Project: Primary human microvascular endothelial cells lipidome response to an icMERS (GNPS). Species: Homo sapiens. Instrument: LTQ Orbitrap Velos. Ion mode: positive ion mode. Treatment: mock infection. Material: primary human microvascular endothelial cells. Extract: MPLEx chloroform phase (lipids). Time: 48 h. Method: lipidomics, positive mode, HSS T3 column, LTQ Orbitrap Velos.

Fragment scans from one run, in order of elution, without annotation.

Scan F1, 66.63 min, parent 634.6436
No.       Mass      int
=============================
1         265.3227  0.306
2         266.3011  0.116
3         604.7527  0.130
4         616.7302  1.000

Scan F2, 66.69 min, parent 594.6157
No.       Mass      int
=============================
1         239.2454  0.513
2         267.2538  0.962
3         270.3353  0.055
4         272.3113  0.053
5         295.2831  1.000
6         300.3225  0.151
7         323.3198  0.656
8         328.3368  0.201
9         356.3766  0.151
10        559.7137  0.084
11        576.5861  0.260
12        577.5697  0.430

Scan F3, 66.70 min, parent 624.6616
No.       Mass      int
=============================
1         267.3240  0.226
2         268.3009  0.196
3         300.3657  0.731
4         325.3683  0.067
5         328.3687  0.051
6         356.4348  1.000
7         357.4344  0.074
8         605.7570  0.096
9         606.7250  0.214

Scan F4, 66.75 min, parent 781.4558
No.       Mass      int
=============================
1         339.9709  0.144
2         389.4123  0.438
3         407.4589  1.000
4         763.7574  0.089
5         764.4318  0.265

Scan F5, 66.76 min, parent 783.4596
No.       Mass      int
=============================
1         339.9946  0.159
2         341.0173  0.116
3         342.0500  0.154
4         389.4166  0.475
5         390.4233  0.305
6         391.4021  0.342
7         407.4222  1.000
8         408.4323  0.707
9         409.4160  0.905
10        725.8933  0.047
11        726.7380  0.045
12        764.7335  0.126
13        765.7825  0.497
14        766.4915  0.584

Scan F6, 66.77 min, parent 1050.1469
No.       Mass      int
=============================
1         268.2994  0.147
2         269.3029  0.101
3         296.3306  0.134
4         297.3340  0.111
5         507.5684  0.072
6         524.5757  0.517
7         525.5788  1.000
8         526.5819  0.549
9         527.5850  0.077

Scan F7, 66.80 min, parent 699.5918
No.       Mass      int
=============================
1         269.2761  0.052
2         357.2791  0.466
3         375.2705  0.157
4         429.2991  1.000
5         681.5188  0.522

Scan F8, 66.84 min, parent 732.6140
No.       Mass      int
=============================
1         102.9842  0.239
2         120.9948  0.871
3         184.0726  1.000
4         193.0157  0.155

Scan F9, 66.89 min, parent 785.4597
No.       Mass      int
=============================
1         184.0605  0.121
2         342.0084  0.137
3         343.2191  0.108
4         390.4496  0.322
5         391.4660  0.455
6         392.4415  0.116
7         407.4178  0.318
8         408.4609  0.736
9         409.4164  1.000
10        410.4373  0.175
11        727.8514  0.105
12        766.8748  0.350
13        767.8275  0.976
14        768.5029  0.562

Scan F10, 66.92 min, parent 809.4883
No.       Mass      int
=============================
1         184.0885  0.323
2         363.2069  0.115
3         419.3256  0.169
4         475.3279  0.172
5         524.6935  0.126
6         667.6894  0.434
7         668.7609  0.505
8         697.7664  0.120
9         752.8069  0.366
10        753.7112  1.000
11        773.8184  0.168
12        790.9528  0.436
13        791.8931  0.932
14        792.6748  0.374

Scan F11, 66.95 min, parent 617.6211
No.       Mass      int
=============================
1         267.2204  0.089
2         309.2761  0.100
3         323.2973  0.111
4         351.3282  0.111
5         365.3482  0.119
6         379.3525  0.100
7         393.4331  0.104
8         407.4037  0.120
9         421.4268  0.097
10        435.4146  0.088
11        449.4619  0.088
12        533.5658  0.092
13        581.6143  0.100
14        599.6290  1.000

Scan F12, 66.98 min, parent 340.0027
No.       Mass      int
=============================
1         91.0080   0.047
2         104.0160  0.034
3         105.0238  0.038
4         121.0188  0.061
5         124.0222  0.025
6         130.9910  0.525
7         196.9826  0.125
8         216.9885  0.025
9         218.9845  0.064
10        230.0204  0.037
11        263.0105  0.026
12        276.0419  0.529
13        340.0038  1.000

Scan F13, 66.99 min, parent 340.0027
No.       Mass      int
=============================
1         104.0842  0.144
2         121.0616  0.057
3         124.1079  0.091
4         130.9631  0.061
5         177.1898  0.054
6         219.0099  0.158
7         263.1564  0.365
8         276.0941  1.000
9         284.3042  0.056
10        304.3089  0.154
11        321.3249  0.089
12        322.3339  0.428
13        323.3451  0.096

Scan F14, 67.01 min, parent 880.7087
No.       Mass      int
=============================
1         184.0535  1.000
2         739.7129  0.179
3         861.8967  0.041
4         862.9421  0.090

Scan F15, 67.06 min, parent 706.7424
No.       Mass      int
=============================
1         184.0377  0.171
2         643.5880  0.044
3         648.7515  0.042
4         670.7400  0.055
5         671.7845  0.107
6         688.7465  0.575
7         689.7023  1.000
8         706.7433  0.384

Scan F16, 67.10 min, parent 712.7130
No.       Mass      int
=============================
1         412.4641  0.052
2         413.3568  0.044
3         523.6168  0.061
4         600.4802  0.064
5         611.7568  0.061
6         654.7643  0.042
7         655.6151  0.145
8         656.5802  1.000
9         657.5897  0.044
10        694.7706  0.191
11        695.7996  0.082

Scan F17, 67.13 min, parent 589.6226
No.       Mass      int
=============================
1         137.1241  0.045
2         151.1182  0.081
3         179.2247  0.041
4         551.6646  0.059
5         553.6566  0.086
6         571.6592  1.000
7         572.6608  0.102

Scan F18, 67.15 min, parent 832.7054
No.       Mass      int
=============================
1         184.0605  1.000
2         185.0340  0.233
3         186.0367  0.061
4         524.6489  0.087
5         691.7324  0.161
6         814.8010  0.141
7         815.8763  0.044

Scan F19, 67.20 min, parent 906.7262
No.       Mass      int
=============================
1         184.0272  1.000
2         355.1048  0.094
3         429.0489  0.161
4         524.5934  0.059
5         577.4604  0.055
6         620.4820  0.079
7         723.8105  0.042
8         765.7677  0.081
9         855.9880  0.051
10        871.7728  0.079
11        887.8799  0.064
12        888.9092  0.243
13        889.8741  0.081

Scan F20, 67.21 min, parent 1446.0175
No.       Mass      int
=============================
1         524.6143  0.393
2         525.7471  0.314
3         573.5391  0.567
4         575.5348  0.769
5         847.5989  0.619
6         853.5446  0.924
7         870.5264  0.402
8         871.4941  0.950
9         873.5630  1.000
10        881.4619  0.292
11        899.5660  0.280
12        1386.0693 0.280
13        1427.3771 0.554
14        1428.3152 0.849

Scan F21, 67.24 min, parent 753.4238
No.       Mass      int
=============================
1         340.0092  0.197
2         361.3809  0.331
3         364.3352  0.063
4         365.3201  0.066
5         379.4106  1.000
6         392.2994  0.191
7         393.2849  0.172
8         641.7007  0.055
9         695.9191  0.162
10        696.6600  0.568
11        697.6268  0.437
12        734.8015  0.296
13        735.7620  0.682
14        736.4386  0.403

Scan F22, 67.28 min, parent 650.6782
No.       Mass      int
=============================
1         295.3375  0.055
2         323.3305  0.062
3         351.4144  0.041
4         618.6873  0.229
5         632.7337  1.000
6         633.7302  0.316

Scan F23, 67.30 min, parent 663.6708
No.       Mass      int
=============================
1         551.3398  0.138
2         607.4382  1.000
3         645.7707  0.249
4         646.7386  0.047

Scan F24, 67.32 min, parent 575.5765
No.       Mass      int
=============================
1         137.0978  0.078
2         155.0506  0.243
3         237.1824  0.172
4         265.2608  0.185
5         321.2614  0.069
6         407.4282  0.083
7         449.4244  0.079
8         491.4707  0.111
9         501.4852  0.092
10        517.5516  0.197
11        519.5861  0.075
12        539.5427  0.115
13        556.7917  0.117
14        557.5984  1.000

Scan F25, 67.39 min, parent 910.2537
No.       Mass      int
=============================
1         149.0442  0.169
2         184.0728  1.000
3         185.0761  0.168
4         221.0836  0.213
5         225.0427  0.121
6         281.0505  0.107
7         341.0165  0.120
8         342.0166  0.112
9         343.0148  0.155
10        355.0693  0.143
11        356.0695  0.147
12        357.0659  0.213
13        358.0655  0.082
14        361.0249  0.140

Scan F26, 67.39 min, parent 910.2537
No.       Mass      int
=============================
1         341.1061  0.123
2         343.0660  0.134
3         355.0951  0.314
4         356.0908  0.280
5         357.1154  0.480
6         358.1595  0.158
7         359.0776  0.132
8         429.1425  0.415
9         430.1535  0.485
10        431.1371  1.000
11        432.1435  0.479
12        433.0969  0.389
13        892.0057  0.185
14        893.0989  0.327

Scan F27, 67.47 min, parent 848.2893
No.       Mass      int
=============================
1         147.0649  0.081
2         149.0443  0.257
3         184.0727  1.000
4         185.0764  0.116
5         207.0317  0.111
6         221.0835  0.568
7         222.0843  0.123
8         223.0800  0.119
9         225.0422  0.332
10        239.0942  0.167
11        281.0499  0.150
12        283.0471  0.082
13        295.1025  0.105
14        299.0607  0.116

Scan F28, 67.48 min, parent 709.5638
No.       Mass      int
=============================
1         541.3781  0.300
2         597.4403  0.941
3         653.5033  1.000

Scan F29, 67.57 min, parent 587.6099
No.       Mass      int
=============================
1         167.0883  0.099
2         177.1880  0.040
3         191.1407  0.132
4         233.2357  0.045
5         529.5658  0.089
6         551.5878  0.064
7         569.6072  1.000
8         587.6142  0.999

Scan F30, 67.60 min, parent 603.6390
No.       Mass      int
=============================
1         151.1623  0.051
2         165.1850  0.052
3         265.2738  0.178
4         321.3077  0.059
5         435.4864  0.042
6         519.6256  0.056
7         529.6152  0.072
8         545.7300  0.078
9         547.6279  0.056
10        557.6050  0.047
11        561.6589  0.064
12        567.6570  0.093
13        584.7796  0.080
14        585.6841  1.000
